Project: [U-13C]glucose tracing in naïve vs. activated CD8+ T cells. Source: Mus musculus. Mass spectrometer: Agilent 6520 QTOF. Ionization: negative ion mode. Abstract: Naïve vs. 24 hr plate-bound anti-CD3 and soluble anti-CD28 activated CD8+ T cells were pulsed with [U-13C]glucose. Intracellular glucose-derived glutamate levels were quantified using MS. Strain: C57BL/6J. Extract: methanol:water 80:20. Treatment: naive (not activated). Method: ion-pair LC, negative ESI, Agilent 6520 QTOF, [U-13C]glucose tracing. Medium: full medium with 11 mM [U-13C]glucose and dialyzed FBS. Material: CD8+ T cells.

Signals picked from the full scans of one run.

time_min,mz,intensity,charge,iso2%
6.08,816.827,2.5e3,-,-
6.08,1044.754,2.3e3,1,79
6.08,987.793,2.2e3,-,-
6.08,748.839,2.0e3,1,-
6.08,846.801,1.5e3,1,-
6.08,1084.759,1.4e3,1,-
6.08,1180.718,1.3e3,1,-
6.08,1050.766,1.1e3,1,-
6.08,981.783,1.2e3,-,-
6.08,320.033,1.1e3,-,-
6.09,920.807,2.5e3,-,-
6.09,952.802,1.8e3,-,-
6.09,885.814,1.7e3,-,-
6.09,591.982,1.3e3,-,-
6.09,523.993,1.3e3,-,-
6.09,715.847,2.5e3,-,-
6.09,1055.783,1.9e3,1,-
6.09,647.856,1.8e3,-,-
6.09,659.971,1.6e3,-,-
6.09,184.058,1.5e3,-,-
6.09,456.006,1.2e3,-,-
6.09,443.897,1.2e3,-,-
6.10,852.818,3.5e3,-,-
6.10,788.846,2.2e3,-,-
6.10,1123.773,1.8e3,1,-
6.10,388.020,1.4e3,-,-
6.10,727.955,1.2e3,-,-
6.10,884.815,2.1e3,-,-
6.10,1020.789,1.7e3,-,-
6.10,817.826,2.0e3,-,-
6.10,953.803,1.7e3,-,-
6.10,822.342,1.6e3,1,-
6.10,754.358,1.1e3,-,-
6.11,851.820,2.9e3,-,-
6.11,919.809,2.6e3,-,-
6.11,1258.745,2.4e3,1,-
6.11,1060.800,1.6e3,-,-
6.11,890.332,1.6e3,-,-
6.11,647.861,1.4e3,-,-
6.11,1224.754,1.3e3,-,-
6.11,1122.770,3.3e3,-,-
6.11,1088.777,1.5e3,1,-
6.11,992.312,1.4e3,-,-
6.11,1394.722,1.3e3,1,-
6.11,1196.273,1.1e3,2,-
6.12,1326.734,1.6e3,1,-
6.12,1264.763,1.6e3,-,-
6.12,1021.790,1.4e3,-,-
6.12,1501.713,1.2e3,-,-
6.12,720.857,1.1e3,-,-
6.12,753.853,3.6e3,1,-
6.12,250.966,1.8e3,-,-
6.12,924.323,1.6e3,2,-
6.12,1190.757,2.5e3,1,-
6.12,1162.782,1.7e3,-,-
6.12,1156.769,1.5e3,-,-
6.12,1094.295,1.2e3,2,-
6.13,1127.786,2.6e3,-,-
6.13,1331.750,2.1e3,1,-
6.13,725.379,1.4e3,-,-
6.13,1366.742,1.4e3,-,-
6.13,1128.284,1.3e3,-,-
6.13,1025.804,3.2e3,-,-
6.13,719.861,2.3e3,-,-
6.13,890.829,2.2e3,-,-
6.13,1230.769,1.6e3,-,-
6.13,788.348,1.5e3,-,-
6.13,1265.430,1.1e3,-,-
6.14,1059.798,3.1e3,-,-
6.14,1263.761,2.5e3,-,-
6.14,856.835,2.4e3,1,-
6.14,1161.779,2.6e3,-,-
6.14,1540.729,1.4e3,-,-
6.14,1060.304,1.3e3,-,-
6.14,690.883,1.1e3,-,-
6.14,1026.805,1.9e3,-,-
6.14,677.958,1.9e3,-,-
6.14,895.850,1.5e3,-,-
6.14,1467.723,1.5e3,-,-
6.15,745.949,1.9e3,-,-
6.15,1201.790,1.7e3,-,-
6.15,474.001,1.6e3,-,-
6.15,406.009,1.4e3,-,-
6.15,1162.280,1.1e3,1,-
6.15,248.054,2.7e3,-,-
6.15,541.984,1.9e3,-,-
6.15,609.972,1.9e3,-,-
6.15,180.066,1.8e3,-,-
6.15,316.042,1.8e3,-,-
6.15,813.932,1.7e3,-,-
6.15,384.028,1.5e3,-,-
6.15,881.920,1.4e3,-,-
6.15,973.363,1.1e3,-,-
6.16,719.858,2.1e3,-,-
6.16,473.995,1.3e3,-,-
6.16,1229.767,2.4e3,-,-
6.16,856.338,1.5e3,-,-
6.16,958.318,1.5e3,-,-
6.17,1093.792,3.1e3,-,-
6.17,1133.124,1.1e3,-,-
6.18,1195.773,2.6e3,-,-
6.18,856.834,2.4e3,-,-
6.18,1196.274,1.2e3,-,-
6.18,1264.264,1.1e3,-,-
6.18,1365.744,2.0e3,-,-
6.18,1433.731,1.5e3,-,-
6.18,1026.305,1.3e3,-,-
6.18,454.928,2.5e3,-,-
6.18,794.864,2.2e3,-,-
6.18,1297.755,1.9e3,1,-
6.18,1332.745,1.3e3,1,-
6.18,1265.766,1.2e3,-,-
6.19,793.363,3.4e3,-,-
6.19,1133.802,2.5e3,-,-
6.19,1337.260,2.2e3,1,-
6.19,1128.785,1.6e3,1,-
6.19,1506.729,1.9e3,1,-
6.19,1405.253,1.7e3,-,-
6.19,1155.462,1.6e3,-,-
6.20,522.915,2.7e3,-,-
6.20,1438.743,2.6e3,-,-
6.20,759.369,2.4e3,-,-
6.20,1269.776,2.1e3,1,-
6.20,1399.736,1.8e3,-,-
6.20,1223.449,1.6e3,-,-
6.20,1201.112,1.4e3,-,-
6.20,690.878,1.2e3,-,-
6.20,250.964,1.8e3,-,-
6.20,1371.257,1.7e3,1,-
6.20,1178.460,1.3e3,-,-
6.20,1155.793,1.2e3,-,-
6.20,1501.715,1.2e3,-,-
6.20,1427.413,1.1e3,-,-
6.20,1197.439,1.1e3,1,-
6.20,1405.077,1.1e3,-,-
6.20,1303.269,1.8e3,-,-
6.20,862.852,1.7e3,-,-
6.20,1246.111,1.4e3,-,-
6.20,1371.758,1.1e3,-,-
6.21,895.345,3.6e3,2,-
6.21,1472.737,3.3e3,-,-
6.21,725.373,1.5e3,-,-
6.21,1110.136,1.3e3,-,-
6.21,1223.785,1.1e3,-,-
6.21,963.332,3.2e3,-,-
6.21,1065.314,2.9e3,-,-
6.21,1099.311,2.4e3,-,-
6.21,114.990,2.2e3,-,-
6.21,1269.272,2.1e3,-,-
6.21,827.860,1.9e3,-,-
6.21,1314.100,1.3e3,-,-
6.21,1303.772,1.3e3,-,-
6.21,1197.778,1.2e3,-,-
6.21,1314.430,1.2e3,-,-
6.22,658.890,2.3e3,-,-
6.22,1291.768,1.3e3,-,-
6.22,1540.723,2.3e3,1,-
6.22,1359.423,1.2e3,-,-
6.23,1178.122,1.6e3,-,-
6.23,1099.809,1.5e3,-,-
6.23,1167.796,1.4e3,-,-
6.23,1400.735,1.1e3,-,-
6.23,997.828,3.5e3,1,-
6.23,1065.815,3.1e3,-,-
6.23,930.839,1.6e3,-,-
6.23,1507.235,1.3e3,-,-
6.23,1541.209,1.2e3,-,-
6.23,1201.437,1.1e3,3,-
6.23,1382.086,1.1e3,1,-
6.24,1031.820,1.8e3,-,-
6.25,1291.438,1.4e3,-,-
6.25,1288.094,1.1e3,-,-
6.25,1201.286,2.5e3,2,-
6.25,1167.300,2.4e3,-,-
6.25,1235.282,2.2e3,-,-
6.26,997.325,3.1e3,-,-
6.26,1066.814,1.2e3,-,-
6.26,1269.433,1.1e3,-,-
6.26,1269.292,2.0e3,-,-
6.26,386.940,2.0e3,-,-
6.26,1235.782,1.3e3,-,-
6.26,1196.777,1.2e3,-,-
6.26,1128.292,1.1e3,1,-
6.27,1439.245,1.5e3,-,-
6.27,998.830,1.1e3,-,-
6.27,1031.323,3.2e3,-,-
6.27,590.909,2.5e3,-,-
6.28,997.340,3.1e3,-,-
6.28,1337.791,1.8e3,-,-
6.28,924.340,1.3e3,2,-
6.28,1235.804,1.2e3,-,-
6.28,963.349,3.0e3,-,-
6.29,1065.329,2.7e3,-,-
6.29,1201.830,2.7e3,-,-
6.29,1405.786,1.8e3,-,-
6.29,895.871,1.7e3,-,-
6.29,963.846,1.7e3,-,-
6.29,1099.835,1.4e3,-,-
6.29,1031.847,1.4e3,-,-
6.29,1026.325,1.3e3,-,-
6.29,1303.793,1.2e3,-,-
6.29,1133.846,3.1e3,1,-
6.29,318.013,2.6e3,-,-
6.29,1167.820,1.4e3,-,-
6.29,1541.754,1.1e3,-,-
6.29,1065.853,3.5e3,-,-
6.29,182.042,2.6e3,-,-
6.29,250.027,1.7e3,-,-
6.29,1162.300,1.4e3,1,-
6.29,1439.768,1.1e3,-,-
6.30,1034.992,1.4e3,-,-
6.30,890.344,1.5e3,-,-
6.30,856.846,1.3e3,-,-
6.30,958.334,1.3e3,-,-
6.30,1094.311,1.1e3,1,-
6.30,919.848,1.1e3,-,-
6.31,924.824,1.5e3,-,-
6.31,992.330,1.3e3,-,-
6.31,822.353,1.2e3,-,-
6.32,856.835,1.7e3,-,-
6.32,783.835,1.4e3,-,-
6.32,988.791,1.1e3,-,-
6.33,725.371,1.1e3,-,-
6.33,1128.795,1.2e3,-,-
6.34,1365.735,1.2e3,1,-
6.34,1365.749,1.3e3,-,-
6.35,1178.126,1.3e3,-,-
6.35,1473.222,1.2e3,-,-
6.35,929.341,3.6e3,2,-
6.36,827.365,3.4e3,2,-
6.36,1472.738,3.1e3,1,-
6.36,1540.724,2.3e3,-,-
6.36,1235.289,2.2e3,-,-
6.36,1371.260,1.9e3,-,-
6.36,895.850,1.9e3,-,-
6.36,1506.732,1.9e3,1,-
6.36,1439.245,1.7e3,1,-
6.36,1574.720,1.5e3,1,-
6.36,1201.116,1.4e3,-,-
6.36,1291.435,1.3e3,1,-
6.36,1167.803,1.3e3,-,-
6.36,1359.429,1.1e3,1,-
6.36,1370.756,3.2e3,1,-
6.36,1133.303,2.8e3,2,-
6.36,1201.285,2.5e3,2,-
6.36,1337.268,2.1e3,2,-
6.36,1303.280,1.9e3,-,-
6.36,1405.249,1.8e3,2,-
6.36,1473.247,1.7e3,-,-
6.36,1223.451,1.6e3,-,-
6.36,1269.101,1.5e3,-,-
6.36,1314.097,1.4e3,1,-
6.36,1155.461,1.3e3,-,-
6.36,1235.784,1.2e3,-,-
6.36,1110.139,1.1e3,-,-
6.36,1405.079,1.1e3,-,-
6.36,1246.447,1.1e3,-,-
6.36,827.354,3.6e3,1,-
6.36,997.326,3.3e3,2,-
6.36,1065.312,2.9e3,2,-
6.36,1099.306,2.6e3,1,-
6.36,1167.294,2.4e3,1,-
6.36,1269.273,2.3e3,2,-
6.36,1167.792,1.3e3,-,-
6.36,1507.230,1.1e3,1,-
6.37,318.953,2.1e3,-,-
6.37,862.858,1.7e3,-,-
6.37,725.374,1.7e3,-,-
6.37,1444.257,1.3e3,-,-
6.37,1541.729,1.2e3,-,-
6.37,1342.267,1.1e3,2,-
6.37,968.345,2.9e3,1,-
6.37,1036.329,2.8e3,1,-
6.37,1104.318,2.4e3,1,-
6.37,1138.313,2.1e3,-,-
6.37,1206.296,2.1e3,1,-
6.37,1172.307,1.9e3,-,-
6.37,1240.290,1.8e3,1,-
6.37,1308.283,1.8e3,-,-
6.37,1274.282,1.5e3,-,-
6.37,1104.823,1.3e3,1,-
6.38,934.345,3.4e3,1,-
6.38,900.356,3.2e3,1,-
6.38,866.361,3.0e3,1,-
6.38,968.338,3.0e3,1,-
6.38,1002.336,2.9e3,1,-
6.38,832.367,2.6e3,-,-
6.38,1070.318,1.9e3,1,-
6.38,1347.783,1.8e3,1,-
6.38,934.850,1.8e3,-,-
6.38,798.373,1.7e3,-,-
6.38,968.841,1.4e3,2,-
6.38,1206.804,1.4e3,-,-
6.38,1104.813,1.3e3,1,-
6.38,1138.808,1.2e3,-,-
6.38,900.854,1.2e3,2,-
6.38,1070.819,1.2e3,1,-
6.38,1172.796,1.1e3,-,-
6.38,1143.822,3.6e3,1,15
6.38,1211.809,2.6e3,-,-
6.38,1279.794,2.5e3,1,18
6.38,181.976,2.2e3,-,-
6.38,973.856,1.6e3,-,-
6.38,1002.836,1.5e3,1,-
6.38,1415.771,1.4e3,1,-
6.38,1036.832,1.3e3,1,-
6.38,1070.827,1.1e3,2,-
6.38,866.856,1.1e3,-,-
6.38,1358.799,1.4e3,-,-
6.38,737.894,1.3e3,-,-
6.38,1041.841,1.3e3,2,-
6.38,905.868,1.2e3,-,-
6.38,1109.831,1.1e3,2,-
6.39,1018.867,2.9e3,1,21
6.39,1086.853,2.2e3,1,-
6.39,1154.839,1.7e3,-,-
6.39,1222.826,1.6e3,1,34
6.39,1290.816,1.2e3,1,-
6.39,950.879,3.4e3,1,23
6.39,940.855,1.9e3,1,38
6.39,1165.863,1.3e3,1,-
6.40,961.899,2.7e3,-,-
6.40,804.879,2.2e3,-,-
6.40,204.970,2.0e3,-,-
6.40,1045.008,1.8e3,-,-
6.40,1097.875,1.5e3,1,-
6.40,261.980,1.4e3,-,-
6.40,836.947,1.3e3,-,-
6.40,110.984,1.2e3,-,-
6.40,689.950,3.6e3,1,17
6.40,119.036,3.6e3,-,-
6.40,621.961,3.2e3,-,-
6.40,893.911,3.0e3,1,-
6.40,553.977,2.9e3,-,-
6.40,532.933,2.7e3,1,33
6.40,600.919,2.6e3,1,36
6.40,736.893,2.5e3,-,-
6.40,485.988,2.3e3,-,-
6.40,418.000,2.2e3,-,-
6.40,1029.885,2.0e3,1,32
6.40,183.964,1.4e3,-,-
6.40,904.934,1.3e3,-,-
6.40,1040.907,1.2e3,-,-
6.40,972.922,1.2e3,-,-
6.40,387.927,1.1e3,-,-
6.40,154.973,2.5e3,-,-
6.41,295.064,2.0e3,-,-
6.41,455.917,1.2e3,-,-
6.42,333.936,1.2e3,-,-
6.42,263.996,1.2e3,-,-
6.42,831.823,1.2e3,-,-
6.42,928.836,1.7e3,-,-
6.42,401.922,1.7e3,-,-
6.42,1035.790,1.6e3,-,-
6.42,763.842,1.5e3,-,-
6.42,1103.778,1.4e3,-,-
6.42,605.885,1.4e3,-,-
6.42,967.804,1.4e3,-,-
6.42,627.867,1.4e3,-,-
6.42,311.953,1.3e3,-,-
6.42,899.815,1.2e3,-,-
6.43,469.910,1.8e3,-,-
6.43,631.936,1.5e3,-,-
6.43,695.856,1.5e3,-,-
6.43,359.990,1.4e3,-,-
6.43,996.820,1.4e3,-,-
6.43,156.027,2.6e3,-,-
6.43,1024.770,2.3e3,1,-
6.43,1092.760,1.6e3,1,-
6.43,495.964,1.3e3,-,-
6.43,292.002,1.3e3,-,-
6.43,563.954,1.2e3,-,-
6.43,999.818,1.1e3,-,-
6.43,699.922,1.1e3,-,-
6.44,956.781,3.4e3,-,-
6.44,659.879,1.1e3,-,-
6.44,679.830,1.1e3,-,-
6.44,224.016,1.8e3,-,-
6.44,653.823,1.5e3,-,-
6.44,650.837,1.4e3,-,-
6.44,611.836,1.2e3,-,-
6.44,480.870,2.3e3,-,-
6.44,577.831,1.6e3,-,-
6.44,274.124,1.3e3,-,-
6.45,826.774,3.5e3,-,-
6.45,238.926,1.7e3,-,-
6.45,619.828,1.5e3,-,-
6.45,244.898,1.5e3,-,-
6.45,442.878,2.6e3,-,-
6.45,894.758,2.2e3,1,-
6.45,585.835,1.8e3,-,-
6.45,551.841,1.6e3,-,-
6.45,577.836,1.4e3,-,-
6.45,878.753,1.4e3,-,-
6.45,769.786,1.1e3,-,-
6.45,516.841,1.1e3,-,-
6.45,540.843,1.1e3,-,-
6.46,810.757,3.0e3,-,-
6.46,832.742,2.7e3,-,-
6.46,900.726,1.8e3,-,-
